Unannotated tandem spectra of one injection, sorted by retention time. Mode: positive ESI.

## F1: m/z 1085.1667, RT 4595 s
833.1384 = 45 | 1000.6193 = 52 | 1012.5642 = 69 | 1026.5521 = 42 | 1030.4053 = 53 | 1033.5121 = 181 | 1050.3910 = 96 | 1051.4009 = 939 | 1067.2950 = 67 | 1068.3444 = 399 |
1069.4062 = 999

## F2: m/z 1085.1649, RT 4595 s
184.0733 = 999

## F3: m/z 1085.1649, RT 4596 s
928.2844 = 45 | 983.5021 = 56 | 1011.3931 = 103 | 1024.9025 = 46 | 1025.6704 = 105 | 1032.5657 = 148 | 1039.2831 = 49 | 1050.3933 = 999 | 1055.4241 = 47 | 1066.6718 = 107 |
1067.5560 = 594 | 1068.4193 = 794 | 1069.4641 = 48

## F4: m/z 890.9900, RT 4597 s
268.2999 = 73 | 272.2950 = 214 | 273.2981 = 120 | 282.3155 = 91 | 283.3188 = 60 | 296.3311 = 222 | 297.3347 = 144 | 300.3261 = 762 | 301.3295 = 423 | 302.3318 = 47 |
310.3468 = 109 | 311.3501 = 59 | 324.3624 = 201 | 325.3660 = 141 | 328.3575 = 663 | 329.3609 = 470 | 330.3645 = 49 | 338.3780 = 181 | 339.3815 = 139 | 352.3938 = 293 |
353.3972 = 253 | 356.3888 = 999 | 357.3921 = 817 | 358.3947 = 113 | 871.9753 = 278 | 872.9796 = 167 | 890.9938 = 787

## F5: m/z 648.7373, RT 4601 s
647.7264 = 456 | 648.4595 = 8 | 648.5041 = 6 | 648.5534 = 6 | 648.7368 = 999 | 648.9080 = 6 | 648.9557 = 8 | 649.0029 = 6 | 649.0560 = 7

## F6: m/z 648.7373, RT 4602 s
630.7006 = 999

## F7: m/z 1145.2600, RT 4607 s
376.4166 = 55 | 533.4442 = 40 | 555.2786 = 83 | 568.9399 = 46 | 608.1522 = 278 | 614.9841 = 81 | 620.0289 = 96 | 681.7511 = 59 | 728.1110 = 51 | 811.1072 = 60 |
824.9136 = 132 | 871.2041 = 88 | 893.0098 = 178 | 893.9567 = 95 | 928.1464 = 73 | 986.8359 = 84 | 1017.5612 = 53 | 1018.3978 = 70 | 1057.5413 = 68 | 1062.6354 = 55 |
1085.1171 = 219 | 1086.1545 = 191 | 1087.3787 = 142 | 1089.4026 = 131 | 1090.4725 = 229 | 1096.0170 = 67 | 1097.6324 = 57 | 1101.3528 = 87 | 1109.6088 = 171 | 1113.4838 = 69 |
1116.4618 = 40 | 1119.4414 = 47 | 1127.3726 = 999 | 1128.1519 = 98 | 1128.8309 = 91 | 1136.8843 = 114

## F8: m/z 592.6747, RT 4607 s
591.6631 = 667 | 591.8206 = 5 | 591.8613 = 6 | 591.9056 = 6 | 591.9491 = 5 | 591.9937 = 5 | 592.1242 = 6 | 592.1674 = 5 | 592.2111 = 5 | 592.3001 = 7 |
592.3393 = 5 | 592.3853 = 7 | 592.4304 = 8 | 592.4686 = 6 | 592.5173 = 9 | 592.6738 = 999 | 592.8218 = 5 | 592.8657 = 7 | 592.9078 = 7 | 592.9509 = 6 |
592.9956 = 5

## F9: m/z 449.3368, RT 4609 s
290.3307 = 82 | 291.3492 = 42 | 347.0260 = 51 | 349.3921 = 41 | 389.3466 = 254 | 390.3311 = 65 | 391.4156 = 167 | 404.3664 = 45 | 405.4635 = 69 | 406.3185 = 55 |
407.3311 = 59 | 413.4427 = 70 | 430.8588 = 92 | 431.5233 = 999

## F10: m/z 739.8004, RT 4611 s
132.1382 = 168 | 608.6696 = 999 | 622.6853 = 107

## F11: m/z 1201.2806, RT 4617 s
400.7548 = 99 | 423.6542 = 119 | 555.6989 = 91 | 583.6462 = 77 | 604.5702 = 59 | 612.6963 = 84 | 638.7065 = 269 | 639.8167 = 121 | 640.8881 = 94 | 677.8583 = 64 |
760.7075 = 125 | 787.6392 = 65 | 830.6116 = 58 | 862.3618 = 79 | 875.5696 = 107 | 1000.0424 = 138 | 1082.2471 = 72 | 1090.6665 = 89 | 1103.5870 = 67 | 1116.6355 = 130 |
1127.7163 = 69 | 1130.6927 = 119 | 1139.4663 = 59 | 1141.0437 = 91 | 1142.3757 = 297 | 1143.6785 = 242 | 1145.6732 = 384 | 1148.4976 = 140 | 1149.6130 = 88 | 1150.3190 = 132 |
1155.5243 = 332 | 1161.5640 = 106 | 1165.4742 = 124 | 1183.5385 = 999 | 1184.4868 = 307 | 1192.0795 = 101

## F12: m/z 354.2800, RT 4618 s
103.1130 = 999 | 118.1474 = 321 | 175.1662 = 704 | 294.3223 = 44 | 337.3501 = 478

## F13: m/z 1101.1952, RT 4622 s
1066.4548 = 102 | 1082.7460 = 79 | 1083.7111 = 191 | 1084.4750 = 999

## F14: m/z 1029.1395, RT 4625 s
93.8948 = 23 | 106.9208 = 22 | 184.0730 = 123 | 256.7352 = 29 | 258.0523 = 23 | 292.0478 = 26 | 348.4272 = 25 | 361.0438 = 24 | 406.3579 = 23 | 411.1812 = 26 |
442.5044 = 30 | 480.0157 = 25 | 508.5868 = 28 | 622.0543 = 25 | 635.5483 = 24 | 664.2041 = 29 | 770.6981 = 24 | 801.6890 = 22 | 869.0427 = 26 | 923.1028 = 28 |
1011.1213 = 36 | 1029.1305 = 999

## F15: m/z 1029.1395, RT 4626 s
622.0682 = 48 | 646.9222 = 60 | 650.9797 = 44 | 707.3901 = 64 | 718.8772 = 42 | 719.8917 = 45 | 730.0424 = 53 | 733.2583 = 43 | 777.8263 = 42 | 787.0220 = 40 |
796.0958 = 51 | 817.7390 = 49 | 832.0078 = 40 | 906.3286 = 42 | 919.3595 = 52 | 926.5446 = 42 | 939.5712 = 67 | 951.7877 = 105 | 952.6782 = 48 | 969.2583 = 241 |
983.4028 = 48 | 984.3475 = 69 | 987.3372 = 64 | 993.5021 = 98 | 997.4635 = 53 | 999.2507 = 169 | 1010.5780 = 149 | 1011.4729 = 999 | 1012.4132 = 666 | 1020.3605 = 42

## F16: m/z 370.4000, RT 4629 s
195.1710 = 240 | 210.2690 = 86 | 224.2552 = 52 | 227.2508 = 114 | 241.2285 = 55 | 253.2677 = 230 | 254.2348 = 84 | 255.1614 = 102 | 268.1768 = 105 | 269.1295 = 107 |
283.3526 = 105 | 285.2760 = 186 | 287.2104 = 74 | 295.2957 = 285 | 296.7896 = 91 | 298.2675 = 60 | 308.3310 = 55 | 311.3008 = 190 | 312.3657 = 294 | 317.3331 = 70 |
323.1685 = 73 | 325.3782 = 132 | 327.3800 = 255 | 328.2722 = 369 | 329.1402 = 999 | 336.3520 = 55 | 339.7622 = 134 | 353.4030 = 827

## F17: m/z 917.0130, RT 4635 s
282.3154 = 12 | 296.3312 = 29 | 300.3261 = 131 | 328.3577 = 13 | 338.3782 = 35 | 352.3939 = 69 | 356.3890 = 277 | 899.0042 = 49 | 917.0156 = 999

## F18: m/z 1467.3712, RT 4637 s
463.4839 = 83 | 529.7275 = 160 | 608.7971 = 237 | 650.9751 = 126 | 662.7864 = 134 | 762.9801 = 120 | 805.2347 = 151 | 861.2877 = 999 | 864.0262 = 409 | 875.6515 = 172 |
876.9724 = 105 | 883.9834 = 106 | 886.1812 = 132 | 891.1060 = 159 | 905.1732 = 138 | 906.1095 = 222 | 907.1101 = 377 | 908.1975 = 84 | 917.3859 = 440 | 933.2500 = 86 |
1091.5457 = 154 | 1105.4309 = 86 | 1278.3427 = 122 | 1295.9540 = 170 | 1312.8633 = 83 | 1319.8289 = 92 | 1366.7992 = 170 | 1369.7301 = 147 | 1405.6897 = 108 | 1407.8666 = 146 |
1411.7006 = 148 | 1412.7886 = 122 | 1422.5297 = 120 | 1450.0948 = 202 | 1450.9326 = 500 | 1451.7963 = 830

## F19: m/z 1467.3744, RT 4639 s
341.7903 = 104 | 489.6847 = 92 | 551.7753 = 155 | 762.9834 = 113 | 780.0521 = 97 | 859.3290 = 98 | 860.4376 = 121 | 863.3467 = 454 | 865.3019 = 174 | 878.1099 = 350 |
879.9717 = 239 | 888.3285 = 114 | 891.1769 = 186 | 905.1398 = 394 | 906.2136 = 999 | 907.1578 = 668 | 1040.2977 = 106 | 1090.0059 = 88 | 1096.2075 = 132 | 1177.5873 = 99 |
1294.6406 = 112 | 1298.2749 = 178 | 1352.0372 = 116 | 1379.8480 = 96 | 1403.3850 = 102 | 1407.1598 = 389 | 1407.8706 = 400 | 1409.9259 = 146 | 1419.8323 = 170 | 1424.2574 = 110 |
1425.2518 = 91 | 1430.8910 = 142 | 1435.4346 = 110 | 1449.1199 = 386 | 1449.9825 = 501 | 1450.8340 = 825

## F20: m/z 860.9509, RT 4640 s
184.0732 = 52 | 282.3152 = 95 | 296.3309 = 269 | 300.3257 = 851 | 328.3568 = 57 | 338.3776 = 89 | 352.3930 = 166 | 356.3882 = 452 | 604.6744 = 41 | 842.9406 = 168 |
860.9504 = 999

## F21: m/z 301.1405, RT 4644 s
128.1146 = 99 | 135.1735 = 159 | 176.1054 = 87 | 183.0743 = 94 | 187.1832 = 88 | 215.0114 = 205 | 216.2583 = 98 | 225.9976 = 155 | 239.2737 = 95 | 265.8167 = 306 |
267.9885 = 72 | 284.3270 = 999

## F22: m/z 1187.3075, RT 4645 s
381.9487 = 98 | 473.6736 = 72 | 490.2006 = 102 | 498.4521 = 149 | 526.7172 = 127 | 579.8652 = 119 | 580.8071 = 94 | 605.7882 = 76 | 606.9080 = 72 | 624.9037 = 82 |
636.0709 = 144 | 638.3038 = 185 | 699.6544 = 111 | 748.9672 = 77 | 769.9008 = 93 | 804.9968 = 74 | 824.7356 = 106 | 852.2029 = 82 | 865.2410 = 77 | 907.1475 = 74 |
920.3174 = 132 | 985.1276 = 128 | 996.3488 = 80 | 1026.6903 = 75 | 1070.1713 = 85 | 1075.6478 = 108 | 1097.6272 = 147 | 1107.4065 = 79 | 1129.7200 = 97 | 1132.6727 = 80 |
1133.5375 = 120 | 1151.6063 = 152 | 1159.7808 = 226 | 1169.6436 = 999 | 1170.4431 = 245 | 1178.6616 = 141

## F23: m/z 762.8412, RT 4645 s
184.0730 = 999 | 185.0768 = 167 | 186.0774 = 56 | 356.3883 = 649 | 762.8436 = 694

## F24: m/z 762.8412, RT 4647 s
184.0674 = 633 | 184.9901 = 112 | 186.0839 = 53 | 281.1649 = 48 | 283.1569 = 66 | 357.3163 = 394 | 358.1278 = 99 | 431.2159 = 57 | 433.2717 = 66 | 477.4468 = 45 |
505.3011 = 46 | 506.7022 = 216 | 507.4843 = 99 | 526.8803 = 47 | 567.0928 = 65 | 572.4714 = 61 | 577.6732 = 405 | 621.8047 = 211 | 625.7631 = 67 | 646.9682 = 51 |
650.7032 = 57 | 662.9464 = 66 | 663.7291 = 146 | 674.7469 = 81 | 678.2947 = 111 | 687.7992 = 59 | 701.9229 = 53 | 702.7374 = 100 | 704.6946 = 291 | 718.7776 = 73 |
719.8740 = 94 | 727.8036 = 56 | 744.8912 = 999 | 745.8646 = 771 | 746.8431 = 51 | 753.5227 = 46

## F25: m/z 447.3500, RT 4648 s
99.1095 = 100 | 141.1348 = 479 | 149.1457 = 64 | 235.2860 = 60 | 289.2229 = 999 | 307.3010 = 342 | 359.3775 = 44 | 387.3992 = 56 | 389.4316 = 64 | 412.4516 = 41 |
429.4087 = 353 | 430.4564 = 156 | 431.3070 = 344

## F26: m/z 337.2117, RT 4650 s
137.1523 = 43 | 163.0896 = 51 | 237.2217 = 43 | 238.2868 = 92 | 277.2407 = 190 | 278.2044 = 56 | 279.2433 = 73 | 280.2774 = 50 | 292.3231 = 42 | 293.3461 = 93 |
294.3448 = 40 | 301.3321 = 126 | 304.7607 = 43 | 309.3002 = 65 | 319.3468 = 999 | 320.3693 = 215

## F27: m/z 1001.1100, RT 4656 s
112.0623 = 38 | 113.0782 = 34 | 123.9196 = 34 | 140.1432 = 56 | 169.1706 = 43 | 184.0732 = 116 | 189.1041 = 31 | 191.0473 = 36 | 199.8122 = 36 | 296.3300 = 39 |
298.3137 = 80 | 346.1965 = 41 | 350.4030 = 35 | 375.9325 = 45 | 633.8306 = 40 | 983.0899 = 70 | 1001.0958 = 999

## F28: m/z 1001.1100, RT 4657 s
652.8453 = 52 | 727.1863 = 52 | 800.8274 = 63 | 828.3062 = 47 | 831.2321 = 50 | 866.1768 = 45 | 882.8754 = 41 | 888.2076 = 55 | 897.3336 = 42 | 901.0714 = 43 |
913.3363 = 59 | 915.4690 = 41 | 916.8248 = 75 | 918.9696 = 42 | 941.0233 = 211 | 942.0573 = 360 | 943.1481 = 155 | 954.5214 = 85 | 955.3920 = 53 | 959.2091 = 64 |
965.4219 = 63 | 966.4336 = 107 | 971.1317 = 89 | 983.3806 = 999 | 984.4855 = 502 | 985.2146 = 53

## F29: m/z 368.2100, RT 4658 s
132.1247 = 999

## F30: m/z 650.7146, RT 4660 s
326.3789 = 79 | 590.8439 = 59 | 632.8495 = 999 | 633.8329 = 155

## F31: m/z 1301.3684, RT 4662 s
609.8760 = 68 | 636.8692 = 933 | 637.9532 = 764 | 641.9535 = 54 | 648.0536 = 60 | 656.7643 = 49 | 664.9589 = 900 | 666.0255 = 835 | 693.0156 = 144 | 694.1084 = 177 |
695.0140 = 75 | 696.7891 = 61 | 740.7845 = 44 | 786.1063 = 57 | 787.8549 = 40 | 839.7863 = 48 | 844.2301 = 48 | 851.0988 = 42 | 904.1055 = 60 | 913.1796 = 47 |
1092.6208 = 43 | 1113.6299 = 41 | 1189.4982 = 199 | 1191.1414 = 45 | 1201.8885 = 40 | 1213.3590 = 47 | 1218.6633 = 58 | 1228.7253 = 49 | 1240.8948 = 44 | 1243.7228 = 44 |
1245.4954 = 999 | 1247.7681 = 55 | 1283.7209 = 522 | 1284.6737 = 104 | 1286.8876 = 63 | 1290.1329 = 269

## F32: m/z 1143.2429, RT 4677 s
536.9304 = 90 | 566.9843 = 68 | 578.7084 = 101 | 588.9052 = 91 | 607.0482 = 346 | 747.6118 = 60 | 767.8374 = 139 | 799.5646 = 70 | 808.6628 = 243 | 834.0526 = 70 |
873.9823 = 91 | 881.1613 = 84 | 891.8601 = 159 | 897.0240 = 60 | 901.6329 = 88 | 920.4061 = 75 | 933.1970 = 59 | 940.3165 = 63 | 997.3116 = 75 | 1024.0629 = 103 |
1029.3999 = 114 | 1045.4697 = 85 | 1058.1609 = 142 | 1063.4171 = 99 | 1070.4974 = 129 | 1083.6631 = 185 | 1084.3358 = 92 | 1090.6697 = 65 | 1098.1761 = 192 | 1101.1091 = 138 |
1107.1960 = 380 | 1108.2118 = 80 | 1125.4600 = 999 | 1126.4802 = 460 | 1127.4902 = 112 | 1134.9073 = 169

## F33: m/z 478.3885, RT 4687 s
165.1509 = 68 | 239.2939 = 55 | 243.1728 = 54 | 261.3165 = 66 | 268.3133 = 59 | 280.2922 = 52 | 323.3548 = 61 | 349.3650 = 63 | 351.7202 = 56 | 361.1374 = 128 |
366.2539 = 222 | 379.3379 = 112 | 391.4500 = 99 | 393.3416 = 216 | 394.3168 = 73 | 398.4320 = 57 | 405.6555 = 78 | 416.4967 = 68 | 418.4390 = 278 | 419.5016 = 214 |
431.4344 = 61 | 433.4183 = 385 | 434.4132 = 114 | 436.3860 = 111 | 437.0730 = 71 | 438.7238 = 60 | 442.6643 = 257 | 456.1003 = 57 | 459.7696 = 588 | 461.5399 = 999 |
462.4522 = 110 | 463.1723 = 73

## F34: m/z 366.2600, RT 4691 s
179.1125 = 78 | 180.1436 = 70 | 200.0776 = 75 | 211.2616 = 64 | 222.1058 = 137 | 227.2491 = 76 | 239.2742 = 70 | 243.8128 = 87 | 247.1193 = 65 | 248.3093 = 93 |
252.2082 = 69 | 263.3176 = 57 | 282.3482 = 236 | 301.9394 = 82 | 306.3429 = 766 | 307.3738 = 271 | 309.1659 = 233 | 320.2682 = 154 | 322.3707 = 89 | 324.3543 = 405 |
325.3640 = 218 | 330.3225 = 134 | 332.3466 = 69 | 338.3741 = 142 | 346.2358 = 80 | 347.6894 = 191 | 349.4324 = 999

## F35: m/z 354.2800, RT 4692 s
103.0979 = 999 | 118.1507 = 252 | 175.1199 = 706 | 294.3102 = 42 | 337.3523 = 446

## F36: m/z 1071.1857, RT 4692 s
98.9786 = 45 | 107.0458 = 36 | 109.1492 = 40 | 110.0041 = 34 | 184.0727 = 128 | 196.9858 = 33 | 197.9280 = 35 | 201.2152 = 32 | 395.7122 = 33 | 434.7488 = 37 |
445.7450 = 38 | 517.4669 = 41 | 572.3372 = 30 | 586.0079 = 38 | 714.1505 = 34 | 853.9958 = 47 | 860.0255 = 35 | 1053.1671 = 46 | 1071.1752 = 999

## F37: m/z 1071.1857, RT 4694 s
211.2418 = 62 | 464.5646 = 108 | 631.6676 = 66 | 662.8544 = 59 | 686.9640 = 57 | 694.3378 = 54 | 723.5032 = 108 | 749.1080 = 63 | 772.5173 = 60 | 787.8046 = 59 |
815.7102 = 105 | 822.8478 = 57 | 910.1426 = 65 | 918.6542 = 168 | 923.9800 = 66 | 924.9121 = 74 | 939.3899 = 55 | 940.2793 = 79 | 967.3451 = 70 | 986.3467 = 179 |
997.2493 = 75 | 1011.2587 = 172 | 1012.2456 = 140 | 1013.3582 = 167 | 1014.2722 = 87 | 1015.3994 = 61 | 1025.0555 = 91 | 1027.2097 = 60 | 1037.7329 = 67 | 1039.4012 = 59 |
1051.1801 = 71 | 1052.6791 = 167 | 1053.3617 = 934 | 1054.3109 = 999 | 1055.0817 = 93 | 1055.8148 = 58

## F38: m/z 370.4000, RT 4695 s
133.1346 = 40 | 195.2244 = 149 | 238.2385 = 68 | 269.2896 = 95 | 270.3212 = 85 | 271.2787 = 59 | 285.0499 = 168 | 294.3271 = 45 | 295.2839 = 116 | 310.3322 = 412 |
311.2692 = 103 | 312.2454 = 232 | 313.3775 = 102 | 314.3513 = 48 | 327.3442 = 44 | 329.2458 = 519 | 353.2698 = 999

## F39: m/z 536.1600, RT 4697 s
149.0448 = 361 | 167.0554 = 136 | 221.0837 = 68 | 223.0636 = 81 | 239.0948 = 59 | 281.0510 = 522 | 299.0617 = 969 | 302.9088 = 62 | 320.9193 = 167 | 322.9138 = 69 |
341.0176 = 76 | 344.9760 = 97 | 358.8434 = 84 | 359.0283 = 124 | 415.0363 = 508 | 417.8568 = 415 | 433.8497 = 59 | 434.8606 = 78 | 451.8618 = 127 | 476.7599 = 72 |
476.8701 = 999 | 503.1065 = 104

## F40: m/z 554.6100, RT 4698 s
296.3310 = 262 | 297.3345 = 347 | 298.3375 = 42 | 300.3259 = 29 | 301.3293 = 37 | 535.6000 = 175 | 536.6038 = 47 | 554.6143 = 999

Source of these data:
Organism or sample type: Homo sapiens
Instrument: LTQ Orbitrap Velos
Run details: time: 36 h; material: primary human airway epithelial cells; method: lipidomics LC-MS/MS positive mode, HSS T3 column, LTQ Orbitrap Velos; treatment: icMERS-CoV infection
Study: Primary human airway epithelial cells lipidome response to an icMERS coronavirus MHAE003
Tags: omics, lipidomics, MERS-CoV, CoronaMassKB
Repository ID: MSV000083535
